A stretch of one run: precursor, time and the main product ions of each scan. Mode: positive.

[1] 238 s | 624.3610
intense, > 50 % at m/z 229.153 622.032.
moderate, 15–50 % at m/z 230.156 283.131.
faint, ≤ 15 % at m/z 116.077 183.144 211.141 230.114 243.937 244.131 245.115 326.209 624.367.

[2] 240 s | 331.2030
intense, > 50 % at m/z 331.202.
faint, ≤ 15 % at m/z 90.032 154.051 158.096 164.112 168.066 202.119 213.127 232.114 234.161 285.197 312.339.

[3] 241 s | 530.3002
intense, > 50 % at m/z 229.153.
moderate, 15–50 % at m/z 116.072 120.079 183.149 215.139 227.117 230.155 255.114 302.150 303.129 528.328.
faint, ≤ 15 % at m/z 118.084 134.069 173.133 211.154 229.109 237.121 245.110 253.104 283.065 283.119 356.198.

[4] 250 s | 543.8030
intense, > 50 % at m/z 116.069 207.112 215.137 229.155 233.136.
moderate, 15–50 % at m/z 120.057 151.115 167.083 192.130 230.158 234.173 252.079 261.131 268.107 276.134 314.140 337.158 379.140 393.179 474.266 505.251 542.238.

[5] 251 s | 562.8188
intense, > 50 % at m/z 118.088 171.149 227.102 344.179.
moderate, 15–50 % at m/z 86.089 116.066 199.108 199.145 215.138 217.119 229.153 245.123 247.124 261.161 285.082 342.136 342.186 345.184 360.198 427.272 455.298 472.233.

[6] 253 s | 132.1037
intense, > 50 % at m/z 132.102.
moderate, 15–50 % at m/z 86.099.
faint, ≤ 15 % at m/z 86.083.

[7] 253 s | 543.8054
intense, > 50 % at m/z 116.072 229.156.
moderate, 15–50 % at m/z 233.141.
faint, ≤ 15 % at m/z 117.077 213.125 215.143 217.132 245.103 253.116 261.137 262.148 271.101 289.128 296.103 337.148 352.178 365.220 376.180 383.149 437.224 505.254 542.272.

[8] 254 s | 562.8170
intense, > 50 % at m/z 229.152 344.176.
moderate, 15–50 % at m/z 118.085 164.050 178.122 193.107 199.125 199.145 221.045 221.091 227.100 230.119 230.158 233.171 316.127 329.186 330.210 345.178 358.221 375.185 426.226 468.247.

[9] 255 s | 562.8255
intense, > 50 % at m/z 230.114.
moderate, 15–50 % at m/z 116.073 118.090 193.097 199.146 221.091 226.120 229.152 344.179.
faint, ≤ 15 % at m/z 197.124 223.110 227.103 230.156 231.119 244.126 245.112 318.147 345.171 360.201 375.239 455.259 486.277.

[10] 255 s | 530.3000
intense, > 50 % at m/z 229.154.
moderate, 15–50 % at m/z 116.064 127.089 142.007 156.092 171.078 233.140 240.192 299.146 339.207 357.250 370.228 510.262.
faint, ≤ 15 % at m/z 155.085 166.088 225.063 230.153 247.108 249.176 271.173 310.093 315.204.

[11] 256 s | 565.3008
intense, > 50 % at m/z 221.095 230.114.
moderate, 15–50 % at m/z 193.098 344.182.
faint, ≤ 15 % at m/z 167.116 171.149 195.102 199.152 213.083 226.123 229.152 230.160 231.114 242.159 244.122 245.125 286.178 345.188 446.211 455.257 468.257 562.300.

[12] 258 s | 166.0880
intense, > 50 % at m/z 120.081.
moderate, 15–50 % at m/z 84.964 162.006.
faint, ≤ 15 % at m/z 149.076.

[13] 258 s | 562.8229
intense, > 50 % at m/z 118.089 197.128 217.133 229.146 342.177 344.182 455.275.
moderate, 15–50 % at m/z 171.157 199.148 209.111 217.112 221.083 230.121 244.137 245.115 266.067 271.154 284.125 360.178 464.222 486.269 499.266.

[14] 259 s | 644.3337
intense, > 50 % at m/z 229.154.
moderate, 15–50 % at m/z 230.156 644.335.
faint, ≤ 15 % at m/z 116.071 183.148 227.120 229.102 230.120 244.120 245.124 255.116 257.143 259.100 297.158 340.189 360.201 380.164 381.178 388.187 416.184 465.182 624.330.

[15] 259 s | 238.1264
intense, > 50 % at m/z 238.126.
faint, ≤ 15 % at m/z 109.968 179.104 215.978 220.109.

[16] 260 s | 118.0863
intense, > 50 % at m/z 118.087.
faint, ≤ 15 % at m/z 118.113.

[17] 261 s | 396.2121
intense, > 50 % at m/z 229.157 325.144.
moderate, 15–50 % at m/z 240.052 258.066 317.142 325.123 326.139 353.134.
faint, ≤ 15 % at m/z 152.078 160.050 163.053 165.070 199.107 223.106 227.162 245.136 266.122 287.121 329.141 352.207 361.210 396.213.

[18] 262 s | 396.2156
intense, > 50 % at m/z 229.154 325.141.
moderate, 15–50 % at m/z 183.149 230.158 353.132.
faint, ≤ 15 % at m/z 132.103 155.047 166.122 194.115 202.092 213.154 214.114 234.979 239.100 258.061 263.123 280.143 292.125 326.211 349.163 353.228 394.171.

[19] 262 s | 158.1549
intense, > 50 % at m/z 158.156.
faint, ≤ 15 % at m/z 102.091 119.051.

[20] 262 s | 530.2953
intense, > 50 % at m/z 229.155.
moderate, 15–50 % at m/z 530.300.
faint, ≤ 15 % at m/z 132.101 155.063 168.107 200.069 206.069 217.130 219.136 230.164 231.182 232.173 243.141 273.138 299.141 302.146 367.172 528.293.

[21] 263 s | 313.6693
intense, > 50 % at m/z 116.069 273.137 301.130.
moderate, 15–50 % at m/z 206.056 211.143 274.140.
faint, ≤ 15 % at m/z 117.076 118.039 139.074 169.132 177.075 183.151 184.154 188.023 188.050 205.072 217.065 231.087 231.107 245.073 273.040.

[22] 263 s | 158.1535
intense, > 50 % at m/z 158.156.
faint, ≤ 15 % at m/z 124.982 130.067.

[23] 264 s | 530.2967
intense, > 50 % at m/z 229.156 530.299.
moderate, 15–50 % at m/z 155.084 181.094 230.157 273.131 302.152 376.227.
faint, ≤ 15 % at m/z 181.178 183.152 195.036 196.104 231.116 245.128 254.116 287.121 299.143 326.213 340.134 351.159 382.140 390.236.

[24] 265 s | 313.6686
intense, > 50 % at m/z 116.071 273.132.
moderate, 15–50 % at m/z 183.149 188.047 206.056 274.140 301.129.
faint, ≤ 15 % at m/z 86.099 116.046 125.097 194.083 205.068 207.053 218.091 231.065 231.086 231.126 272.132 272.700 279.213 301.076 302.135.

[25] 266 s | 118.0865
intense, > 50 % at m/z 118.087.
moderate, 15–50 % at m/z 117.051 117.110.

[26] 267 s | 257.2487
intense, > 50 % at m/z 257.252.
moderate, 15–50 % at m/z 144.102 177.166 197.127 239.142.
faint, ≤ 15 % at m/z 95.083 195.035 197.980 239.249 241.222.

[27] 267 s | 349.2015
intense, > 50 % at m/z 229.153 231.125 259.121.
moderate, 15–50 % at m/z 181.120 183.144 190.084 195.122 211.090 219.178 230.154 231.078 231.167 232.122 249.132 279.179 295.077 297.004 301.168 324.216.
faint, ≤ 15 % at m/z 205.087 233.208 347.205.

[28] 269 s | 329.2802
intense, > 50 % at m/z 329.284.
moderate, 15–50 % at m/z 311.263.
faint, ≤ 15 % at m/z 84.087 112.075 116.067 129.102 200.203 211.142 213.157 262.132 266.250 268.273 311.179 327.015.

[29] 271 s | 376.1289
intense, > 50 % at m/z 185.075 330.131.
moderate, 15–50 % at m/z 120.069 123.046 140.037 148.099 149.142 155.101 167.061 181.085 183.047 195.077 213.063 224.081 248.126 280.167 300.192 331.133 355.174 359.190 360.185 374.217.

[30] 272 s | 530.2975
intense, > 50 % at m/z 229.155 530.304.
moderate, 15–50 % at m/z 230.161 272.158 342.134 399.203.
faint, ≤ 15 % at m/z 86.100 116.057 117.071 206.136 215.115 215.145 223.119 243.139 244.084 245.169 271.123 283.103 284.193 372.125 397.183 463.210.

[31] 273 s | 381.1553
intense, > 50 % at m/z 105.033 118.088 381.150.
moderate, 15–50 % at m/z 103.056 117.057 146.034 188.063 197.095 207.119 208.845 226.114 229.116 234.081 244.149 245.134 273.142 292.199 301.146 344.167 344.194.
faint, ≤ 15 % at m/z 106.052 189.102.

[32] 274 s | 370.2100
intense, > 50 % at m/z 229.156 273.132.
moderate, 15–50 % at m/z 190.985 211.137 274.143 301.084 301.130 302.135.
faint, ≤ 15 % at m/z 132.102 178.056 181.068 190.125 205.083 206.032 229.098 230.150 241.162 266.129 273.022 290.933 326.992 347.105.

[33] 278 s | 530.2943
intense, > 50 % at m/z 229.154 530.291.
moderate, 15–50 % at m/z 86.097 187.099 199.108 223.145 231.148 235.143 251.132 257.135 258.140 261.172 271.156 274.153 284.084 311.203 355.155 380.164 415.381 423.082 430.170 523.275.

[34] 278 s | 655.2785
intense, > 50 % at m/z 244.133 652.398.
moderate, 15–50 % at m/z 129.101 169.122 197.129 207.162 211.138 226.105 250.026 253.173 287.157 302.138 333.161 340.083 342.181 357.078 397.192 478.235 492.248 557.235 596.267 653.417.

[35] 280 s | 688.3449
intense, > 50 % at m/z 326.210 335.152.
moderate, 15–50 % at m/z 183.148 185.082 211.147 229.158 230.117 240.074 268.072 336.151 363.133 460.197 573.284 575.271.
faint, ≤ 15 % at m/z 116.074 217.086 257.129 336.120 344.096 363.167 628.220 688.353.

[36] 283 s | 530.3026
intense, > 50 % at m/z 229.154 235.147 530.300.
moderate, 15–50 % at m/z 84.078 129.091 129.106 155.046 174.078 187.137 212.147 215.141 216.135 227.100 235.009 255.104 255.133 286.115 315.196 349.183 357.144 360.158 520.313.

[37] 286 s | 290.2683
intense, > 50 % at m/z 290.269.
moderate, 15–50 % at m/z 116.076.
faint, ≤ 15 % at m/z 110.062 217.082 220.057 223.154 242.255 247.075 251.147 254.224 255.218.

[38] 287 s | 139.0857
intense, > 50 % at m/z 139.085.
moderate, 15–50 % at m/z 121.080.

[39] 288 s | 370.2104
intense, > 50 % at m/z 229.157.
moderate, 15–50 % at m/z 183.152 273.134 301.132.
faint, ≤ 15 % at m/z 86.093 132.084 132.102 140.149 181.111 181.137 187.147 188.052 189.051 193.013 205.065 206.056 229.200 230.167 231.123 259.084 265.160 274.141.

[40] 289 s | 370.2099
intense, > 50 % at m/z 229.156.
moderate, 15–50 % at m/z 230.159 273.136 301.131.
faint, ≤ 15 % at m/z 183.146 211.143 274.138.

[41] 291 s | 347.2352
intense, > 50 % at m/z 200.164 347.234.
moderate, 15–50 % at m/z 116.079 155.161 174.057 186.072 227.098 249.053 251.173 314.658 329.108.
faint, ≤ 15 % at m/z 161.094 163.125 178.095 200.115 201.167 229.152 230.078 249.007.

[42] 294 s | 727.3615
intense, > 50 % at m/z 326.208 374.158.
moderate, 15–50 % at m/z 183.153 211.145 261.069 307.080 402.155 499.208 612.281 727.364.
faint, ≤ 15 % at m/z 110.074 184.153 257.107 283.073 289.066 307.035 308.054 344.153 375.163 465.233 614.277 725.416.

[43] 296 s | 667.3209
intense, > 50 % at m/z 292.109.
moderate, 15–50 % at m/z 264.113 293.109.
faint, ≤ 15 % at m/z 213.068 265.113.

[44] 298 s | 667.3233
intense, > 50 % at m/z 264.114 292.107.
moderate, 15–50 % at m/z 293.109.
faint, ≤ 15 % at m/z 167.065 264.077 265.115 294.112.

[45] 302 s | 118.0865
intense, > 50 % at m/z 118.086.
faint, ≤ 15 % at m/z 118.053 118.125.

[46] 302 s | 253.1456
intense, > 50 % at m/z 253.147.
moderate, 15–50 % at m/z 221.113 225.151.
faint, ≤ 15 % at m/z 186.989 195.113 211.154 236.243 248.084.

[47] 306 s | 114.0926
intense, > 50 % at m/z 114.094.
faint, ≤ 15 % at m/z 90.937 108.962.

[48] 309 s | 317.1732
intense, > 50 % at m/z 317.176.
faint, ≤ 15 % at m/z 93.070 149.056 168.075 255.227 271.068 299.232 315.148.

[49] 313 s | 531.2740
intense, > 50 % at m/z 119.084.
moderate, 15–50 % at m/z 129.106 133.065 201.127 229.155 243.101 263.125 415.233 531.280.
faint, ≤ 15 % at m/z 112.036 116.075 119.062 157.102 166.046 173.122 227.128 229.064 298.229 359.182 360.149 376.228 397.125.

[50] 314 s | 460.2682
intense, > 50 % at m/z 119.085.
moderate, 15–50 % at m/z 117.065 120.089 173.095 216.041 233.098 251.140 251.173 281.140 283.149 301.997 313.220 314.187 387.318 415.035 415.215 416.231 423.274 439.314 440.290 441.318 460.263.

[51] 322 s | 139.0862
intense, > 50 % at m/z 139.086.
faint, ≤ 15 % at m/z 121.083.

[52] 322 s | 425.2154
intense, > 50 % at m/z 280.146.
moderate, 15–50 % at m/z 167.062 168.119 185.078 186.055 212.082 217.099 247.983 253.081 258.865 266.137 267.133 277.160 294.131 308.836 327.273.
faint, ≤ 15 % at m/z 98.988 262.115 310.708 331.242 349.209 362.051.

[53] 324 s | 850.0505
intense, > 50 % at m/z 807.992.
moderate, 15–50 % at m/z 675.991 809.011 850.059.
faint, ≤ 15 % at m/z 199.148 200.141 216.964 230.120 235.096 241.159 245.935 266.024 267.140 289.130 309.190 320.163 339.949 429.959 431.942 470.932 711.401 808.961.

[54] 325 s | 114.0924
intense, > 50 % at m/z 114.090.
moderate, 15–50 % at m/z 97.101.

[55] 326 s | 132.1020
intense, > 50 % at m/z 132.102.
moderate, 15–50 % at m/z 86.098.

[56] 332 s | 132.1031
intense, > 50 % at m/z 132.103.
moderate, 15–50 % at m/z 86.096.

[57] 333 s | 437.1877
intense, > 50 % at m/z 437.190.
moderate, 15–50 % at m/z 132.100 198.134 329.174 349.173.
faint, ≤ 15 % at m/z 189.091 213.120 228.166 242.083 280.138 338.255.

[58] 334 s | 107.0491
intense, > 50 % at m/z 107.051.
faint, ≤ 15 % at m/z 106.960 107.027.

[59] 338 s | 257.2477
intense, > 50 % at m/z 145.046 187.179 197.130.
moderate, 15–50 % at m/z 171.126 178.970 250.995 252.058.

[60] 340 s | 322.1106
intense, > 50 % at m/z 304.092.
moderate, 15–50 % at m/z 287.158.
faint, ≤ 15 % at m/z 105.070 198.037 226.022 231.063 260.099 276.113 286.050 286.075 304.043 305.027 305.091 305.110 308.873.

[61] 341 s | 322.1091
intense, > 50 % at m/z 304.095.
moderate, 15–50 % at m/z 305.100.
faint, ≤ 15 % at m/z 91.057 185.121 198.053 221.141 228.081 247.084 259.073 275.075 276.069 276.107 287.086 287.244 304.036 305.068 322.105.

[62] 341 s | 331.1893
intense, > 50 % at m/z 105.072 188.075 271.202 276.150 291.003 298.218 329.045.
moderate, 15–50 % at m/z 127.149 207.027 276.135 289.116.

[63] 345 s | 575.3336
intense, > 50 % at m/z 299.162.
moderate, 15–50 % at m/z 116.073 201.117.
faint, ≤ 15 % at m/z 87.102 102.057 175.093 194.125 223.115 223.146 255.018 258.153 263.915 267.142 295.093 297.136 299.303 301.133 301.158 349.084 355.027 425.217 519.229.

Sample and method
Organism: Staphylococcus epidermidis
Acquired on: maXis
This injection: setting: healthy human skin isolate; extract: methanol; material: bacterial culture supernatant extract; medium: Tryptic Soy Broth
Title: Staphylococcus healthy skin isolates
